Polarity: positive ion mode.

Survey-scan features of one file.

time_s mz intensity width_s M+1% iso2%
42 146.166 2.4e2 5 - -
43 112.008 3.0e2 5 - -
43 128.020 2.0e2 5 - -
43 114.989 1.7e2 4 - -
43 184.963 1.3e2 4 18 -
43 223.989 5.1e2 4 - -
43 198.940 4.4e2 4 19 -
43 200.972 3.8e2 3 - -
43 182.963 3.2e2 4 - -
43 111.011 3.0e2 4 - -
43 125.987 2.2e2 4 - -
43 640.888 2.2e2 3 62 59
43 225.988 2.0e2 4 - -
43 224.992 2.0e2 4 - -
43 426.900 2.0e2 4 - -
43 214.918 1.7e2 4 - -
43 638.886 1.7e2 3 - -
43 312.919 1.6e2 4 - -
43 382.928 1.6e2 3 - -
43 442.877 1.6e2 4 44 38
43 151.037 1.6e2 5 - -
43 639.889 1.6e2 3 - -
43 202.974 1.5e2 3 - -
43 654.863 1.4e2 4 - -
45 131.128 3.6e2 5 - -
47 526.760 1.7e2 3 - -
47 290.846 3.1e3 3 - -
47 206.881 1.7e3 2 - -
47 542.731 1.5e3 3 - -
47 458.769 1.2e3 3 - -
47 292.847 1.0e3 3 - -
47 122.923 1.0e3 3 - -
47 544.731 8.2e2 3 - -
47 208.887 6.2e2 3 - -
47 460.768 5.9e2 3 - -
47 380.767 5.7e2 3 - -
47 800.582 5.0e2 2 - -
47 794.623 3.4e2 2 - -
47 626.696 3.1e2 2 - -
47 878.585 2.7e2 3 - -
47 382.766 2.6e2 2 - -
47 962.542 2.1e2 2 - -
47 374.810 2.1e2 2 - -
47 124.925 2.0e2 3 - -
47 628.693 2.0e2 2 - -
47 1048.504 1.8e2 2 - -
48 294.847 1.4e2 3 - -
48 586.880 1.4e2 2 - -
48 251.030 1.4e3 3 - -
48 418.953 4.2e2 2 - -
48 532.710 3.7e2 2 - -
49 222.988 1.3e3 3 - -
49 210.975 2.7e2 2 - -
49 351.975 2.0e2 2 - -
49 213.074 7.6e2 3 - -
50 185.032 2.1e3 2 - -
50 331.103 5.2e2 2 - -
50 176.124 3.9e2 2 - -
50 187.033 2.0e2 2 - -
50 167.023 1.9e2 3 - -
50 358.920 1.3e2 2 - -
50 130.328 3.1e2 2 - -
50 130.381 2.4e2 2 - -
50 323.941 2.3e2 2 - -
50 174.896 2.3e2 3 - -
50 133.062 1.7e2 3 - -
52 214.060 1.3e2 2 - -
52 148.063 2.6e2 7 - -
52 159.077 1.9e2 4 - -
52 176.104 1.3e2 3 - -
53 219.028 1.5e2 4 - -
56 381.071 2.6e3 3 - -
56 723.201 6.4e2 3 - -
56 147.076 6.1e2 6 - -
56 382.083 5.9e2 4 - -
56 1065.321 4.5e2 4 41 -
56 383.081 4.4e2 4 - -
56 490.183 4.1e2 2 11 -
56 489.190 3.6e2 2 - -
56 458.186 1.7e2 2 - -
56 276.119 1.2e2 2 - -
56 244.091 7.7e2 3 - -
56 116.068 4.5e2 3 - -
56 478.159 4.1e2 2 - -
56 783.223 3.6e2 2 - -
56 543.132 3.4e2 3 - -
56 279.048 2.5e2 2 - -
56 127.039 2.4e2 3 - -
56 261.037 2.3e2 3 - -
56 739.163 2.3e2 3 29 16
56 343.124 2.2e2 2 - -
56 448.168 2.0e2 3 - -
56 441.103 1.9e2 2 - -
56 837.138 1.9e2 3 39 22
56 145.051 1.9e2 3 - -
56 163.061 1.4e2 2 - -
57 175.116 2.7e2 2 - -
57 119.016 1.9e2 2 - -
57 664.116 2.4e2 3 39 -
62 118.086 1.2e2 5 9 -
74 141.960 1.4e2 35 - -
77 118.086 2.1e2 3 - -
88 309.095 4.7e2 8 - -
88 179.049 2.8e2 8 - -
88 310.090 2.4e2 8 - -
89 308.082 1.9e3 11 - -
89 974.215 2.2e2 6 44 27
97 318.040 2.0e2 12 14 17
97 280.085 4.1e2 8 18 10
98 118.031 7.2e2 9 9 7
98 639.121 2.1e2 7 31 20
98 360.042 1.3e2 9 - -
98 287.972 1.3e2 9 16 -
99 332.997 2.5e2 22 - -
99 334.003 1.8e2 12 - -
100 130.050 2.4e2 8 8 -
110 332.132 6.9e2 4 18 -
113 307.078 2.1e2 5 31 -
114 182.081 2.5e2 3 - -
114 165.055 1.8e2 3 - -
118 265.087 2.1e2 4 - -
119 132.100 3.3e2 3 11 -
121 121.064 3.0e2 3 9 -
123 147.047 2.1e2 3 - -
124 132.100 4.0e2 3 - -
129 113.965 1.3e2 29 14 12
130 158.963 1.6e2 29 - -
134 667.154 2.8e3 4 27 19
134 294.099 2.7e3 4 15 8
134 374.056 8.2e2 4 17 15
134 747.112 7.4e2 4 31 24
134 1040.210 5.8e2 4 40 34
134 960.251 3.2e2 3 42 30
134 133.053 2.9e2 4 - -
134 132.328 2.7e2 3 - -
134 1120.164 2.6e2 3 - -
134 134.046 2.5e2 4 - -
134 1413.264 2.2e2 3 70 61
134 1493.219 1.9e2 3 55 -
134 132.381 1.9e2 3 - -
134 1787.316 1.3e2 3 108 51
135 1094.129 2.9e2 5 46 50
135 689.097 1.5e2 4 - -
136 691.112 1.5e2 6 - -
136 721.072 1.3e2 6 42 -
136 316.002 1.7e2 6 15 -
137 347.014 2.5e2 5 - -
137 427.978 1.9e2 5 18 28
138 348.021 1.8e2 5 - -
139 538.129 2.4e2 3 - -
144 209.044 1.5e2 3 - -
145 226.070 4.7e2 2 - -
145 568.170 2.2e2 2 - -
146 738.122 2.1e2 2 - -
146 303.992 1.9e2 2 - -
146 210.077 1.8e2 2 15 -
146 360.133 1.6e2 3 - -
146 365.092 1.3e2 3 - -
146 739.130 1.8e2 3 - -
146 397.028 1.3e2 3 - -
153 240.051 1.5e2 2 - -
154 120.078 6.1e2 2 - -
154 167.092 1.5e2 3 - -
160 710.206 1.6e2 3 - -
162 220.119 1.5e2 3 - -
165 125.025 1.3e2 3 - -
169 534.025 1.5e2 3 - -
170 400.146 3.7e2 3 - -
170 238.093 3.4e2 2 - -
170 188.112 2.8e2 3 - -
174 192.140 5.0e2 3 - -
176 146.064 1.6e2 3 - -
176 361.030 1.4e2 3 - -
176 710.211 1.3e2 3 40 -
178 113.965 1.5e2 63 - -
184 158.963 2.1e2 62 - -
194 188.069 4.0e2 3 - -
194 205.099 1.8e2 3 15 -
200 548.040 3.7e2 3 - -
200 467.073 3.4e2 3 - -
200 1041.158 3.1e2 3 56 -
200 1040.152 2.8e2 3 - -
200 1011.195 1.4e2 3 62 -
201 414.156 2.6e3 3 - -
201 907.279 1.2e3 3 42 33
201 415.168 7.4e2 3 - -
201 253.113 5.0e2 3 - -
201 416.163 4.8e2 3 19 -
201 381.140 4.2e2 3 23 -
201 987.241 3.5e2 3 - -
201 184.117 2.9e2 3 - -
201 494.119 2.5e2 3 23 -
201 203.130 1.6e2 3 - -
201 989.240 1.3e2 2 39 -
202 207.058 6.4e2 3 - -
202 369.113 3.8e2 3 20 -
202 130.066 2.3e2 3 12 -
202 502.988 1.5e2 3 - -
217 277.167 1.9e2 3 - -
224 741.230 1.9e3 3 37 11
224 595.169 5.1e2 3 27 11
224 433.114 3.5e2 3 - -
229 440.041 4.0e2 4 - -
229 411.087 2.1e2 4 - -
230 225.072 1.4e3 2 - -
230 664.115 4.6e2 3 - -
230 208.073 4.2e2 4 - -
230 635.159 3.9e2 3 - -
230 665.118 3.9e2 3 - -
230 607.144 3.6e2 3 54 -
230 404.153 3.3e2 3 - -
230 827.175 3.3e2 3 38 -
230 790.279 3.2e2 2 40 -
230 441.049 3.1e2 4 27 -
230 795.239 2.9e2 3 39 32
230 226.081 2.4e2 3 17 -
230 387.128 2.4e2 3 - -
230 826.169 2.3e2 3 - -
230 800.205 2.0e2 2 75 -
230 224.071 1.9e2 4 - -
230 175.039 1.4e2 3 17 -
230 386.121 2.9e2 4 - -
230 224.069 2.2e2 5 - -
230 487.055 1.6e2 4 - -
230 425.086 1.6e2 3 - -
232 399.122 6.5e2 3 23 10
232 595.172 2.4e2 3 - -
233 237.069 5.6e2 3 16 -
233 160.076 3.4e2 3 15 -
234 193.126 3.5e2 3 14 7
236 524.142 1.5e2 3 - -
238 741.230 1.9e2 3 - -
238 425.086 1.5e2 4 19 -
238 207.061 8.5e2 4 - -
238 404.155 6.5e2 4 25 -
238 225.076 5.4e2 3 16 -
238 440.043 3.4e2 3 - -
238 611.165 3.1e2 4 32 -
238 441.048 2.7e2 3 22 -
238 224.068 1.6e2 3 - -
238 208.073 1.6e2 4 - -
238 418.173 1.5e2 3 - -
238 665.121 1.4e2 4 - -
238 795.236 1.3e2 2 - -
238 409.111 1.3e2 4 - -
248 595.168 3.2e2 3 38 -
255 595.167 3.7e3 4 33 9
255 648.080 1.9e2 3 53 14
256 433.113 6.3e2 4 27 -
260 236.181 5.1e2 3 - -
267 399.122 4.6e2 3 22 -
267 130.066 1.5e2 3 - -
268 237.069 4.5e2 4 14 9
268 160.076 3.8e2 5 13 -
272 440.114 1.3e2 3 - -
273 207.139 1.9e2 3 19 -
276 579.171 3.8e3 4 34 10
276 433.109 2.1e3 4 - -
276 434.118 5.9e2 4 24 -
276 632.083 1.8e2 4 47 11
276 674.117 1.5e2 2 30 -
277 632.088 2.0e2 3 42 10
277 528.060 1.6e2 4 29 27
288 441.138 2.9e2 5 23 -
288 436.182 2.7e2 4 21 -
293 735.090 4.5e2 4 - -
293 1075.173 4.2e2 3 50 37
293 208.073 4.0e2 4 - -
293 512.208 2.6e2 4 29 12
293 1045.211 2.3e2 3 42 20
293 705.132 2.0e2 4 42 -
293 175.040 1.9e2 5 - -
293 698.198 1.7e2 3 42 -
293 225.078 1.6e2 4 - -
293 734.084 1.5e2 4 - -
294 207.055 1.4e3 3 - -
294 647.127 7.2e2 4 35 13
294 341.085 2.5e2 4 - -
294 1074.166 1.9e2 3 - -
294 325.056 1.6e2 10 - -
294 1415.265 1.6e2 3 56 34
294 392.045 1.5e2 4 - -
294 323.073 1.3e2 3 - -
294 340.080 4.9e2 5 - -
294 350.011 1.3e2 4 - -
298 947.292 3.9e2 5 47 22
298 207.060 1.0e3 5 - -
298 358.114 3.4e2 4 22 -
298 735.091 2.5e2 4 36 -
298 734.086 1.6e2 4 - -
299 435.027 2.7e2 6 - -
299 395.009 1.9e2 4 27 23
299 436.030 1.5e2 5 - -
310 801.233 3.8e2 5 37 -
310 802.230 1.5e2 5 - -
312 222.099 2.8e2 5 - -
312 437.064 1.6e2 5 34 -
313 384.155 1.3e2 5 - -
325 575.179 3.9e2 5 30 11
341 202.127 2.5e2 6 13 -
344 369.119 2.3e2 7 - -
354 532.047 2.1e2 7 - -
354 236.113 8.3e2 7 18 13
354 398.167 5.6e2 7 - -
354 451.080 3.6e2 7 31 15
354 422.129 1.3e2 7 20 10
354 534.046 1.3e2 6 - -
354 875.293 1.3e2 6 39 34
355 138.128 1.7e2 7 13 -
355 218.105 1.3e2 8 - -
356 202.127 1.5e2 8 18 -
380 543.210 1.3e2 9 - -
400 647.276 1.7e2 11 - -
490 158.963 2.9e2 360 - -
535 387.179 1.1e3 27 - -
535 418.224 2.5e2 33 32 -
535 404.209 1.5e2 12 - -
535 105.071 1.3e2 15 - -
536 388.185 3.0e2 22 25 -
735 528.413 1.3e2 27 - -
735 484.386 1.5e2 38 34 -
736 440.359 1.4e2 38 - -
765 149.024 1.9e2 29 - -
843 614.491 1.4e2 21 - -
844 658.518 1.4e2 39 - -
849 526.436 1.4e2 66 40 -
849 570.461 1.3e2 24 - -
851 570.464 1.4e2 22 - -
853 614.492 1.4e2 34 - -
893 270.281 1.7e2 12 - -
896 454.410 1.4e2 7 - -
898 282.281 2.0e2 10 - -
908 528.428 1.3e2 7 - -
909 480.458 1.3e2 29 - -
909 482.469 1.2e2 4 - -
912 182.968 1.6e2 49 - -
912 139.990 3.1e2 59 - -
913 112.017 5.2e2 58 - -
913 111.523 1.9e2 49 - -
915 186.983 1.3e2 24 - -
916 614.498 1.3e2 23 - -
916 141.986 1.3e2 16 - -
917 184.988 2.6e2 82 - -
918 111.017 9.0e2 112 - -
918 140.998 1.4e2 57 - -
919 186.982 1.3e2 25 - -
920 100.510 2.8e2 47 - -
920 143.963 1.6e2 51 - -
920 480.453 1.4e2 30 50 -
921 440.364 1.2e2 13 - -
922 506.473 1.5e2 71 - -
924 520.490 1.5e2 26 - -
926 524.521 1.5e2 6 - -
928 614.498 1.3e2 6 - -
928 510.497 1.8e2 8 45 -
931 482.469 1.4e2 4 - -
932 496.484 1.9e2 27 - -
935 614.497 1.4e2 4 - -
935 494.472 1.6e2 69 - -
936 526.532 1.3e2 9 - -
937 520.490 1.7e2 38 - -
937 614.509 1.5e2 4 - -
937 440.361 1.4e2 4 - -
938 570.479 1.6e2 6 - -
939 538.533 1.6e2 13 47 -
940 578.567 1.4e2 16 - -
940 510.503 1.9e2 13 - -
941 534.507 1.9e2 27 - -
941 537.520 1.3e2 28 - -
941 570.473 1.7e2 8 - -
942 338.346 1.5e2 10 - -
942 546.502 1.5e2 21 - -
942 572.482 1.7e2 3 - -
942 560.519 1.5e2 34 - -
943 508.488 1.9e2 56 - -
943 534.500 1.8e2 2 - -
943 566.563 1.4e2 24 49 -
943 532.487 1.3e2 52 - -
946 440.367 1.7e2 10 - -
946 526.537 1.3e2 15 - -
946 510.499 2.0e2 18 - -
946 566.568 1.4e2 6 - -
948 468.420 1.7e2 11 - -
948 548.520 2.1e2 51 - -
948 570.469 1.8e2 5 - -
949 534.504 1.7e2 34 - -
949 560.522 1.3e2 6 - -
950 540.550 1.5e2 6 - -
950 574.537 1.5e2 44 60 -
950 546.506 1.4e2 3 - -
950 658.522 1.4e2 24 - -
950 523.495 1.3e2 9 - -
950 536.519 2.2e2 86 - -
951 562.535 1.9e2 73 - -
951 590.572 1.5e2 8 - -
951 406.935 1.3e2 8 33 -
951 554.566 1.2e2 11 - -
951 574.531 1.6e2 9 - -
951 395.223 1.5e2 9 31 63
951 408.934 1.4e2 9 35 59
